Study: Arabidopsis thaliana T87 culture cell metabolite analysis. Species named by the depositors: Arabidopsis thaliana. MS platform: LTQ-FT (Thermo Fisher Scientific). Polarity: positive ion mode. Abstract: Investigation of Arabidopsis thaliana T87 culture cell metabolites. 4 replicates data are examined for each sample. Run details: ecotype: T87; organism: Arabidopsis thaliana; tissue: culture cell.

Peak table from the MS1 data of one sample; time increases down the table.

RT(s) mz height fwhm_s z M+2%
1409 1024.283 1.9e4 8 - -
1409 294.266 8.9e3 6 - -
1411 1002.958 3.1e4 6 - -
1412 1003.461 1.6e4 6 - -
1412 1078.061 1.2e4 5 - -
1413 1122.850 2.2e4 7 - -
1414 1002.457 2.7e4 7 - -
1414 1123.138 1.7e4 6 - -
1415 368.080 1.8e4 7 - -
1415 271.188 1.2e4 18 - -
1415 391.285 7.8e3 18 - -
1416 1024.354 1.7e4 9 - -
1416 892.323 1.1e4 12 - -
1417 1047.795 2.9e4 8 3 -
1417 1047.995 2.3e4 8 - -
1417 295.267 1.9e4 7 - -
1417 1208.918 1.8e4 9 - -
1418 249.206 4.0e4 25 - -
1418 982.433 1.1e4 9 - -
1419 516.510 1.4e4 6 - -
1420 1209.301 2.0e4 6 - -
1420 1209.073 1.8e4 6 - -
1420 1122.921 1.6e4 8 - -
1420 1209.150 1.5e4 7 - -
1420 516.760 9.9e3 8 - -
1421 1208.839 3.3e4 6 - -
1421 1122.708 2.6e4 6 - -
1421 1208.993 2.4e4 5 - -
1421 1122.636 2.4e4 6 - -
1421 1042.222 2.3e4 10 - -
1421 1388.799 1.2e4 6 - -
1423 1041.973 3.5e4 8 - -
1423 1190.541 2.4e4 15 - -
1423 1056.013 2.3e4 6 - -
1423 923.951 1.5e4 6 - -
1424 924.139 3.4e4 6 - -
1424 778.330 2.9e4 4 - -
1424 821.847 2.9e4 6 - -
1424 986.016 2.9e4 6 - -
1424 869.955 2.7e4 6 - -
1424 1055.870 2.1e4 11 - -
1424 925.974 1.7e4 8 - -
1424 741.274 1.2e4 6 - -
1425 1041.846 3.4e4 7 - -
1425 808.865 2.2e4 8 - -
1425 266.232 2.2e4 14 - -
1425 1478.324 2.2e4 4 - -
1425 1122.995 2.2e4 15 - -
1425 1055.944 2.1e4 9 - -
1425 869.895 1.8e4 9 - -
1425 1137.328 1.7e4 9 - -
1425 927.018 1.5e4 7 - -
1425 1033.238 3.1e4 12 - -
1425 821.624 2.6e4 6 - -
1425 1122.781 1.8e4 15 - -
1425 1041.598 1.5e4 14 2 -
1425 1389.138 1.3e4 6 - -
1426 788.278 3.7e4 8 1 -
1426 924.328 3.3e4 13 - -
1426 985.680 2.9e4 14 - -
1426 1137.168 2.9e4 7 - -
1426 924.449 2.8e4 5 - -
1426 1190.399 2.5e4 14 - -
1426 985.481 2.2e4 6 - -
1426 870.135 2.2e4 6 - -
1426 1055.801 1.2e4 5 - -
1426 271.188 1.2e4 8 - -
1427 1190.686 2.7e4 9 - -
1427 1041.722 2.6e4 11 - -
1427 926.197 2.3e4 7 - -
1427 637.288 2.2e4 7 - -
1427 723.570 1.7e4 8 - -
1427 924.389 1.6e4 13 - -
1427 878.346 8.9e3 6 - -
1428 904.335 2.5e4 10 - -
1428 739.514 2.2e4 10 - -
1428 739.564 1.5e4 6 - -
1428 985.609 1.5e4 7 3 -
1428 249.204 8.2e3 24 - -
1429 1032.667 3.9e4 6 - -
1429 903.707 3.2e4 6 2 -
1429 924.201 2.4e4 14 - -
1429 1190.830 2.3e4 12 - -
1429 904.458 2.0e4 11 - -
1429 1204.946 1.8e4 9 - -
1429 1205.113 1.6e4 6 - -
1430 723.469 3.5e4 10 - -
1430 904.084 3.2e4 12 - -
1430 985.881 3.0e4 6 - -
1430 1033.050 1.0e4 6 - -
1431 266.232 2.3e4 21 - -
1432 903.959 3.6e4 7 - -
1432 1032.809 3.1e4 8 - -
1432 1032.952 3.0e4 12 - -
1433 1033.382 2.9e4 6 - -
1433 803.631 2.7e4 11 - -
1433 869.837 1.6e4 8 - -
1434 703.384 2.3e4 6 2 -
1434 223.486 1.1e4 16 - -
1435 799.397 3.0e4 5 2 -
1436 404.156 2.6e4 7 - -
1436 266.233 1.7e4 9 - -
1437 369.118 1.8e4 5 - -
1437 924.349 3.0e4 5 - -
1439 251.595 3.5e4 11 2 -
1439 269.116 2.7e4 9 - -
1439 269.112 2.6e4 8 - -
1439 801.279 2.5e4 6 2 -
1439 540.176 2.1e4 7 - -
1439 448.161 1.9e4 6 - -
1439 529.200 1.9e4 7 2 -
1439 699.261 1.3e4 7 - -
1440 1023.386 3.4e4 5 - -
1440 251.593 3.4e4 8 2 -
1440 681.271 3.1e4 5 - -
1440 529.206 2.7e4 8 2 -
1440 800.274 2.5e4 5 - -
1440 559.159 2.3e4 6 - -
1440 1061.377 1.6e4 5 - -
1441 568.276 3.3e4 5 - -
1441 269.113 2.6e4 12 - -
1441 530.214 1.6e4 5 - -
1441 543.172 1.6e4 11 - -
1441 566.247 1.2e4 12 - -
1442 1059.383 3.7e4 7 - -
1442 402.192 2.3e4 7 - -
1442 530.722 1.9e4 5 - -
1442 523.218 1.9e4 6 - -
1442 352.806 1.8e4 5 - -
1442 270.123 1.2e4 5 - -
1443 402.191 2.9e4 5 - -
1444 761.346 2.8e4 9 - -
1444 295.267 2.2e4 27 - -
1445 985.791 3.7e4 4 - -
1446 223.485 1.3e4 7 - -
1447 876.540 3.6e4 11 - -
1447 266.232 2.4e4 13 - -
1447 985.920 3.9e4 4 - -
1447 928.100 3.6e4 7 - -
1447 830.510 3.1e4 10 - -
1447 985.979 2.5e4 6 - -
1447 927.924 1.9e4 11 - -
1449 928.277 3.4e4 8 - -
1449 891.750 1.9e4 6 - -
1449 652.355 1.5e4 5 - -
1450 788.278 3.3e4 6 - -
1450 876.485 3.2e4 11 - -
1451 876.650 3.0e4 10 - -
1451 892.326 2.1e4 11 - -
1451 830.301 1.5e4 8 - -
1452 603.206 3.6e4 10 - -
1452 736.297 1.3e4 4 - -
1453 719.292 3.8e4 6 - -
1453 295.267 1.8e4 9 - -
1453 294.266 1.1e4 6 - -
1454 927.982 3.3e4 11 - -
1455 954.470 2.5e4 10 - -
1455 741.274 2.1e4 9 - -
1456 853.948 3.3e4 8 - -
1456 1158.572 2.8e4 5 - -
1456 1081.465 2.7e4 10 - -
1456 811.450 2.7e4 7 - -
1456 1247.930 2.3e4 8 - -
1456 772.478 2.3e4 6 - -
1457 737.547 3.5e4 6 - -
1457 772.668 3.1e4 9 - -
1457 853.734 3.0e4 6 - -
1457 1013.620 2.8e4 7 - -
1457 1081.596 2.7e4 5 - -
1458 1081.131 3.7e4 10 - -
1458 1013.686 3.5e4 10 - -
1458 1081.200 3.5e4 6 - -
1458 811.198 2.2e4 9 - -
1458 737.591 2.1e4 7 - -
1458 900.995 1.8e4 8 2 -
1458 994.617 1.6e4 8 - -
1458 901.164 4.0e4 12 - -
1458 811.249 3.8e4 10 - -
1458 1158.498 3.0e4 16 - -
1458 854.052 2.5e4 20 - -
1458 1158.427 2.2e4 14 - -
1458 1081.729 1.7e4 6 - -
1458 1015.309 1.3e4 7 - -
1458 937.348 1.1e4 6 - -
1459 772.716 2.9e4 8 - -
1459 699.266 2.5e4 6 - -
1459 1065.230 2.2e4 6 - -
1459 772.572 1.6e4 6 - -
1459 658.215 1.5e4 6 - -
1460 811.298 1.9e4 11 - -
1461 901.111 3.2e4 8 2 -
1461 380.192 1.9e4 9 - -
1461 1013.561 1.7e4 9 - -
1462 921.804 3.8e4 8 - -
1462 295.267 1.6e4 19 - -
1462 271.188 1.3e4 7 - -
1463 252.217 3.2e4 30 - -
1463 1351.175 2.6e4 6 - -
1463 1081.263 2.3e4 9 - -
1463 1065.303 1.6e4 4 - -
1464 249.206 3.6e4 36 - -
1464 932.394 2.6e4 8 1 -
1464 932.454 2.4e4 6 - -
1464 1247.533 1.8e4 14 - -
1464 1201.158 1.7e4 11 - -
1465 1105.966 2.7e4 6 - -
1465 644.235 2.3e4 7 - -
1466 1201.271 2.6e4 7 - -
1466 921.971 2.3e4 7 - -
1466 1350.803 2.1e4 8 - -
1466 1009.462 2.1e4 6 2 -
1467 1351.683 1.9e4 7 - -
1467 508.218 1.8e4 6 - -
1468 954.470 3.1e4 14 - -
1468 473.181 3.0e4 7 - -
1469 1081.338 3.8e4 10 - -
1469 1351.051 1.4e4 11 - -
1469 1010.467 1.4e4 5 - -
1469 503.181 2.6e4 6 - -
1469 566.260 2.4e4 5 - -
1469 734.280 1.5e4 17 - -
1469 269.114 1.5e4 6 - -
1469 271.187 1.0e4 6 - -
1469 1058.378 8.8e3 5 - -
1470 1059.427 3.7e4 7 - -
1470 1058.584 2.7e4 5 - -
1470 1058.083 2.3e4 10 3 -
1470 341.138 1.2e4 7 - -
1471 1063.381 3.2e4 8 - -
1471 1058.458 3.1e4 8 - -
1472 739.258 3.3e4 13 1 -
1472 940.851 2.9e4 7 - -
1472 1108.370 2.7e4 6 - -
1472 941.075 2.6e4 13 - -
1472 1209.236 2.4e4 5 - -
1472 271.188 1.3e4 9 - -
1473 699.245 1.3e4 19 - -
1474 252.217 3.0e4 23 - -
1474 1058.208 3.0e4 8 - -
1474 940.964 2.2e4 11 - -
1475 1109.169 2.4e4 8 - -
1476 1108.969 3.1e4 9 - -
1476 1013.686 2.2e4 9 - -
1476 1385.715 1.9e4 5 - -
1477 295.267 2.1e4 13 - -
1477 663.871 2.0e4 6 2 -
1480 249.206 3.3e4 14 - -
1480 266.232 2.4e4 27 - -
1480 557.164 1.7e4 5 - -
1482 373.128 1.6e4 6 - -
1484 249.206 3.1e4 6 - -
1484 380.192 2.0e4 8 - -
1484 740.261 1.6e4 6 - -
1484 736.320 1.4e4 8 - -
1484 349.633 8.5e3 6 - -
1484 363.166 8.1e3 6 - -
1484 699.279 7.4e3 5 - -
1485 766.415 1.3e4 6 - -
1485 734.319 9.0e3 7 - -
1487 997.507 2.9e4 5 - -
1487 997.074 2.8e4 9 - -
1487 996.930 2.2e4 10 - -
1489 997.217 2.2e4 12 - -
1489 295.267 1.8e4 16 - -
1490 1163.253 8.8e3 5 - -
1491 252.218 1.5e4 6 - -
1492 644.235 1.0e4 17 - -
1492 490.229 9.4e3 14 - -
1492 700.269 1.6e4 10 - -
1493 734.279 7.2e3 6 - -
1497 658.214 2.8e4 7 1 -
1498 609.219 1.9e4 8 - -
1498 955.383 1.3e4 6 - -
1500 831.914 3.7e4 6 2 -
1501 626.246 3.0e4 9 - -
1501 557.151 7.8e3 7 - -
1503 555.615 1.6e4 7 - -
1504 508.218 1.7e4 5 - -
1504 343.118 4.0e4 7 - -
1504 552.196 3.8e4 7 - -
1504 580.240 2.0e4 6 - -
1504 1091.340 1.9e4 6 - -
1504 276.106 1.5e4 7 - -
1505 1007.590 3.4e4 10 - -
1505 249.206 3.2e4 40 - -
1505 252.086 1.9e4 13 - -
1505 786.262 1.4e4 6 - -
1506 1231.056 3.9e4 9 - -
1506 1231.166 2.9e4 13 3 -
1506 968.355 2.3e4 9 - -
1506 1108.249 2.2e4 8 - -
1506 1074.421 2.0e4 17 - -
1506 1328.626 1.9e4 7 - -
1506 276.104 1.5e4 10 - -
1506 223.484 1.1e4 7 - -
1507 923.873 3.0e4 14 - -
1507 1384.816 2.6e4 5 - -
1507 266.232 1.9e4 18 - -
1508 1007.772 3.9e4 5 - -
1508 923.623 2.0e4 7 - -
1509 1007.863 3.0e4 6 - -
1509 1108.051 1.8e4 10 - -
1509 874.277 1.0e4 6 - -
1510 1385.188 3.2e4 17 - -
1510 1231.721 3.0e4 5 - -
1510 1231.613 2.6e4 6 - -
1510 1385.688 2.0e4 8 - -
1511 1108.347 2.2e4 12 - -
1511 1385.565 1.9e4 8 - -
1512 1108.449 2.6e4 9 - -
1512 1385.438 2.0e4 6 - -
1512 681.200 2.0e4 4 - -
1513 1385.063 3.1e4 11 - -
1513 1385.315 2.5e4 13 - -
1513 658.214 2.0e4 6 - -
1513 776.033 1.5e4 11 - -
1513 294.266 1.2e4 16 - -
1513 271.188 1.0e4 8 - -
1514 923.708 2.8e4 17 - -
1514 1007.498 2.6e4 11 - -
1514 681.032 1.6e4 5 - -
1514 886.751 1.6e4 6 - -
1515 295.267 1.8e4 22 - -
1515 1072.405 1.3e4 11 - -
1515 252.217 2.9e4 35 - -
1518 1273.752 2.0e4 6 - -
1518 1306.524 9.7e3 5 - -
1519 690.840 1.3e4 5 - -
1520 860.059 3.1e4 4 - -
1520 859.980 2.9e4 6 - -
1521 753.237 3.7e4 16 1 -
1521 931.396 3.2e4 10 3 -
1521 1396.344 2.0e4 10 - -
1521 1274.255 1.8e4 8 - -
1521 271.188 1.1e4 24 - -
1522 1241.306 3.7e4 7 3 -
1522 931.313 3.3e4 11 3 -
1522 1242.197 3.2e4 4 - -
1522 798.913 1.5e4 6 - -
1523 1396.598 3.8e4 13 - -
1523 1242.086 3.5e4 10 - -
1523 798.627 3.2e4 5 - -
1523 1397.096 3.1e4 6 - -
1523 859.906 2.9e4 13 - -
1523 1396.471 2.9e4 15 - -
1523 1015.794 2.7e4 8 - -
1523 1117.273 2.4e4 9 2 -
1523 860.137 1.6e4 9 - -
1523 776.313 1.0e4 6 - -
1524 859.828 3.9e4 6 - -
1524 551.192 3.7e4 13 - -
1524 1396.722 3.7e4 10 - -
1524 1241.197 3.5e4 11 3 -
1524 1015.883 3.0e4 8 - -
1524 931.896 1.8e4 8 - -
1524 859.596 1.2e4 10 - -
1524 1241.681 1.0e4 6 - -
1524 1117.423 8.6e3 6 - -
1525 1396.848 3.2e4 11 - -
1525 1016.340 3.1e4 12 - -
1525 798.557 2.2e4 6 - -
1525 1118.075 2.1e4 9 - -
1525 1016.524 2.1e4 8 - -
1525 543.185 1.4e4 6 - -
1525 1241.464 8.9e3 9 - -
1526 1015.702 2.2e4 9 - -
1526 860.214 1.7e4 9 - -
1527 538.229 2.2e4 10 - -
1527 1016.431 1.7e4 10 - -
1527 1397.223 2.6e4 13 - -
1528 859.674 3.3e4 6 - -
1528 931.813 2.9e4 7 - -
1528 822.319 1.2e4 7 - -
1528 294.267 1.1e4 13 - -
1529 266.232 2.0e4 12 - -
1529 392.343 1.4e4 6 - -
1529 784.409 1.4e4 7 - -
1530 784.911 2.4e4 6 - -
1530 392.469 1.5e4 5 - -
1530 523.123 1.4e4 5 - -
1530 798.413 1.0e4 6 - -
1530 1045.868 8.2e3 6 3 -
1530 224.186 5.7e3 4 - -
1533 1016.248 2.2e4 11 - -
1533 944.356 1.5e4 15 - -
1535 755.362 3.3e4 5 2 -
1535 223.485 1.3e4 5 - -
1535 552.195 1.2e4 18 - -
1536 931.644 2.8e4 8 - -
1536 748.259 1.8e4 12 - -
1536 271.188 1.2e4 23 - -
1538 589.193 3.2e4 8 - -
1539 798.558 1.3e4 6 - -
1539 223.482 8.5e3 18 - -
1541 249.206 3.5e4 22 - -
1541 503.192 2.5e4 8 - -
1541 295.267 1.8e4 13 - -
1541 729.255 9.0e3 16 - -
1542 1223.243 2.7e4 6 - -
1542 538.229 2.6e4 8 1 -
